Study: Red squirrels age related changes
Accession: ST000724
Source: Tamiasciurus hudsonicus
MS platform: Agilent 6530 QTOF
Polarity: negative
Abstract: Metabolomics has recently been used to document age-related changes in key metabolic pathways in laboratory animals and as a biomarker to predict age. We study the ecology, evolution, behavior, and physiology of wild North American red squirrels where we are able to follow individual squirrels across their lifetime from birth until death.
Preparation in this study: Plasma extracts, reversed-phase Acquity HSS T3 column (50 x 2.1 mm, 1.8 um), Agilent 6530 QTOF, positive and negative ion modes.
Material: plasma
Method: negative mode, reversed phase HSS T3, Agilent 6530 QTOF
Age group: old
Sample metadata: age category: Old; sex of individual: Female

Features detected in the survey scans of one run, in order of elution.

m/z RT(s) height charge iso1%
421.153 928 2.0e3 - -
129.128 930 2.0e3 - -
521.201 930 1.7e3 - -
269.139 931 5.2e3 1 24
610.300 932 2.1e3 1 38
329.143 932 1.7e3 - -
413.203 932 3.8e3 1 29
251.094 932 2.4e3 - -
509.242 932 2.0e3 - -
433.200 934 3.2e3 1 41
443.229 934 5.1e3 1 27
391.212 936 4.8e3 1 27
313.121 937 2.9e3 1 21
381.185 937 2.1e3 - -
513.269 937 1.6e3 - -
507.257 937 1.5e3 1 45
185.118 937 5.1e3 1 11
173.118 938 4.7e3 1 17
219.102 939 3.5e3 1 20
201.148 939 2.2e3 - -
228.131 943 1.4e3 - -
227.129 943 8.7e3 1 16
190.928 944 2.1e3 - -
547.219 944 7.8e3 1 33
445.219 945 2.1e3 1 32
429.199 945 3.1e3 - -
453.213 946 8.2e3 1 27
514.284 946 6.3e3 1 32
415.191 946 5.9e3 1 24
425.217 946 5.7e3 - -
441.180 946 2.8e3 - -
634.299 947 2.0e3 1 45
223.133 947 2.0e3 - -
511.255 947 2.5e3 - -
313.120 948 7.5e3 1 24
509.240 949 1.6e3 - -
411.237 950 2.6e3 - -
427.201 950 2.0e3 - -
426.220 950 1.5e3 - -
317.160 951 1.8e3 - -
